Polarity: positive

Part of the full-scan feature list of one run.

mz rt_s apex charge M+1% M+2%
149.042 525 4.1e0 - - -
159.978 526 1.5e1 - - -
156.979 527 9.1e0 - - -
139.994 527 1.9e1 - - -
143.962 527 1.8e1 - - -
110.020 528 1.9e1 - - -
165.995 528 7.1e0 - - -
115.973 529 2.4e1 - - -
171.997 529 1.1e1 - - -
114.972 529 1.0e1 - - -
149.964 529 6.6e0 - - -
126.964 529 6.1e0 - - -
182.996 529 2.9e1 - - -
275.903 530 5.1e0 - - -
115.968 530 2.3e1 - - -
111.993 530 1.8e1 - - -
185.989 530 1.7e1 - - -
153.011 530 6.1e0 - - -
110.024 531 2.4e1 - - -
111.526 532 1.7e1 - - -
102.036 532 6.1e0 - - -
144.989 532 4.1e0 - - -
110.020 533 2.5e1 - - -
139.962 533 1.2e1 - - -
141.006 533 5.1e0 - - -
138.999 533 4.1e0 - - -
143.965 534 1.7e1 - - -
169.985 535 1.9e1 - - -
112.967 535 9.1e0 - - -
115.968 536 2.4e1 - - -
100.512 536 2.4e1 - - -
102.096 536 2.1e1 - - -
114.017 536 4.1e0 - - -
241.897 536 1.8e1 - - -
100.021 536 6.3e0 - - -
125.967 537 5.1e0 - - -
143.970 538 1.7e1 - - -
245.020 538 3.0e0 - - -
201.015 539 3.0e1 - - -
182.990 539 2.9e1 - - -
141.003 539 8.1e0 - - -
170.976 539 5.1e0 - - -
121.071 540 3.4e1 - - -
113.022 540 1.2e1 - - -
101.018 540 4.1e0 - - -
795.363 540 8.1e0 - - -
159.974 541 1.9e1 - - -
241.887 541 1.6e1 - - -
410.171 541 1.6e1 - - -
400.218 541 5.1e0 - - -
127.045 541 4.1e0 - - -
404.216 541 4.1e1 - - -
112.524 541 6.1e0 - - -
474.254 542 3.9e1 - - -
111.988 542 2.0e1 - - -
114.978 542 9.1e0 - - -
101.514 542 7.1e0 - - -
129.063 542 6.1e0 - - -
391.303 542 4.1e0 - - -
137.990 542 4.1e0 - - -
222.056 543 6.1e0 - - -
366.042 543 7.5e0 - - -
186.964 544 3.3e1 - - -
139.989 544 2.0e1 - - -
143.967 544 1.3e1 - - -
125.980 544 5.1e0 - - -
155.001 544 4.1e1 - - -
303.898 544 1.2e1 - - -
420.215 544 7.1e0 - - -
260.025 544 3.0e0 - - -
171.999 545 1.2e1 - - -
405.213 545 7.1e0 - - -
489.113 545 7.1e0 - - -
254.912 545 3.0e0 - - -
121.069 546 2.8e1 - - -
100.015 546 9.6e0 - - -
199.022 546 4.1e0 - - -
241.894 546 1.6e1 - - -
185.992 546 1.2e1 - - -
145.971 546 6.1e0 - - -
268.143 546 5.1e0 - - -
187.959 546 5.1e0 - - -
113.017 547 1.2e1 - - -
149.960 547 7.1e0 - - -
140.960 547 5.2e0 - - -
128.959 547 4.4e1 - - -
404.219 547 2.7e1 - - -
111.983 547 1.7e1 - - -
155.992 547 6.1e0 - - -
112.522 549 1.0e1 - - -
284.934 549 5.1e0 - - -
111.523 549 1.4e1 - - -
419.236 550 2.6e1 - - -
149.028 550 6.1e0 - - -
101.509 550 4.4e0 - - -
186.966 551 3.3e1 - - -
185.986 551 1.8e1 - - -
102.035 551 7.8e0 - - -
128.956 552 3.9e1 - - -
182.992 553 3.5e1 - - -
